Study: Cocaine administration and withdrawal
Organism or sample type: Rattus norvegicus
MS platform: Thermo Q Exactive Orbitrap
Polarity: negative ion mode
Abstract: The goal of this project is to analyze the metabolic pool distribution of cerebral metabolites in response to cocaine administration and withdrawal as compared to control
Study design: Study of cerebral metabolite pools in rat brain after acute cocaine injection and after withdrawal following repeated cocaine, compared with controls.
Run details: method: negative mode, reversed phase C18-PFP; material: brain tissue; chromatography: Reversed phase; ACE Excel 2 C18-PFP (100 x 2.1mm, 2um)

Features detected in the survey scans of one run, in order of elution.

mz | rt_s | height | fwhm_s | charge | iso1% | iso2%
635.5 | 330 | 2.0e4 | 4 | - | - | -
815.5 | 330 | 1.8e4 | 4 | - | - | -
926.9 | 330 | 1.7e4 | 2 | - | - | -
291.3 | 330 | 1.5e4 | 1 | - | - | -
354.8 | 330 | 1.4e4 | 2 | - | - | -
648.9 | 330 | 1.2e4 | 4 | - | - | -
924.3 | 330 | 8.2e3 | 2 | - | - | -
622.1 | 330 | 7.8e3 | 2 | - | - | -
751.6 | 330 | 7.3e3 | 5 | - | - | -
649.6 | 330 | 6.3e3 | 2 | - | - | -
895.0 | 330 | 1.3e4 | 6 | - | - | -
837.2 | 330 | 1.3e4 | 5 | - | - | -
959.8 | 330 | 1.1e4 | 5 | - | - | -
845.6 | 330 | 1.1e4 | 2 | - | - | -
896.6 | 330 | 1.0e4 | 2 | - | - | -
993.7 | 330 | 9.7e3 | 2 | - | - | -
930.1 | 330 | 9.0e3 | 4 | - | - | -
428.2 | 330 | 7.7e3 | 2 | - | - | -
189.1 | 330 | 6.8e3 | 3 | - | - | -
891.3 | 331 | 2.2e4 | 3 | 1 | 41 | -
917.6 | 331 | 1.6e4 | 3 | - | - | -
184.1 | 331 | 1.2e4 | 5 | - | - | -
595.4 | 331 | 1.2e4 | 2 | - | - | -
908.5 | 331 | 9.2e3 | 4 | - | - | -
916.7 | 331 | 8.6e3 | 3 | - | - | -
387.4 | 331 | 8.1e3 | 5 | - | - | -
630.6 | 331 | 7.8e3 | 3 | - | - | -
880.4 | 331 | 5.9e3 | 5 | - | - | -
646.6 | 331 | 2.7e4 | 15 | - | - | -
555.7 | 331 | 1.3e4 | 2 | - | - | -
852.2 | 331 | 1.2e4 | 8 | - | - | -
221.1 | 331 | 1.2e4 | 2 | - | - | -
958.4 | 331 | 1.2e4 | 2 | - | - | -
577.3 | 331 | 1.1e4 | 3 | - | - | -
883.4 | 331 | 9.8e3 | 2 | - | - | -
728.6 | 331 | 8.4e3 | 3 | - | - | -
956.7 | 331 | 7.9e3 | 2 | - | - | -
563.6 | 331 | 6.7e3 | 5 | - | - | -
578.8 | 331 | 6.7e3 | 4 | - | - | -
708.9 | 331 | 6.4e3 | 4 | - | - | -
443.2 | 331 | 5.6e3 | 7 | - | - | -
597.6 | 331 | 5.4e3 | 3 | - | - | -
618.7 | 331 | 5.2e3 | 4 | - | - | -
339.3 | 332 | 3.3e4 | 2 | - | - | -
684.6 | 332 | 1.7e4 | 3 | - | - | -
793.3 | 332 | 1.7e4 | 4 | - | - | -
353.3 | 332 | 1.5e4 | 2 | - | - | -
698.4 | 332 | 1.5e4 | 4 | - | - | -
656.5 | 332 | 1.4e4 | 3 | - | - | -
906.4 | 332 | 1.2e4 | 3 | - | - | -
932.7 | 332 | 1.2e4 | 3 | - | - | -
802.4 | 332 | 1.2e4 | 4 | - | - | -
977.8 | 332 | 1.2e4 | 4 | - | - | -
986.9 | 332 | 1.1e4 | 5 | - | - | -
893.9 | 332 | 1.1e4 | 3 | - | - | -
535.5 | 332 | 1.1e4 | 2 | - | - | -
480.5 | 332 | 1.0e4 | 3 | - | - | -
914.4 | 332 | 1.0e4 | 4 | - | - | -
682.9 | 332 | 7.8e3 | 3 | - | - | -
748.5 | 332 | 7.0e3 | 5 | - | - | -
676.5 | 332 | 6.6e3 | 4 | - | - | -
863.5 | 332 | 3.2e4 | 4 | 1 | 67 | -
937.8 | 332 | 3.1e4 | 8 | 1 | 73 | -
828.3 | 332 | 2.7e4 | 5 | 1 | 54 | -
237.2 | 332 | 9.7e3 | 2 | - | - | -
967.0 | 332 | 7.2e3 | 3 | - | - | -
505.5 | 332 | 6.9e3 | 4 | - | - | -
597.3 | 332 | 6.9e3 | 4 | - | - | -
678.1 | 332 | 6.6e3 | 2 | - | - | -
733.9 | 332 | 6.5e3 | 4 | - | - | -
620.3 | 332 | 5.9e3 | 5 | - | - | -
861.1 | 332 | 5.5e3 | 3 | - | - | -
933.1 | 332 | 2.1e4 | 3 | - | - | -
839.5 | 332 | 2.1e4 | 2 | - | - | -
791.6 | 332 | 2.0e4 | 6 | - | - | -
372.3 | 332 | 1.6e4 | 4 | - | - | -
899.3 | 332 | 1.5e4 | 2 | - | - | -
953.5 | 332 | 1.1e4 | 4 | - | - | -
705.4 | 332 | 9.9e3 | 4 | - | - | -
95.0 | 332 | 8.4e3 | 6 | - | - | -
313.3 | 332 | 7.6e3 | 5 | - | - | -
928.9 | 332 | 6.9e3 | 5 | - | - | -
975.2 | 332 | 5.9e3 | 4 | - | - | -
145.1 | 332 | 5.5e3 | 5 | - | - | -
239.2 | 332 | 5.4e3 | 3 | - | - | -
913.0 | 332 | 5.4e3 | 3 | - | - | -
926.1 | 333 | 2.7e4 | 5 | - | - | -
382.1 | 333 | 2.5e4 | 3 | - | - | -
686.5 | 333 | 1.7e4 | 6 | - | - | -
674.5 | 333 | 1.6e4 | 4 | - | - | -
931.8 | 333 | 1.5e4 | 4 | - | - | -
398.3 | 333 | 9.7e3 | 8 | - | - | -
698.8 | 333 | 9.1e3 | 2 | - | - | -
994.4 | 333 | 8.2e3 | 2 | - | - | -
738.6 | 333 | 7.3e3 | 3 | - | - | -
654.9 | 333 | 6.9e3 | 4 | - | - | -
749.6 | 333 | 5.2e3 | 3 | - | - | -
680.7 | 333 | 3.4e4 | 8 | - | - | -
884.0 | 333 | 2.9e4 | 3 | - | - | -
392.5 | 333 | 1.4e4 | 7 | - | - | -
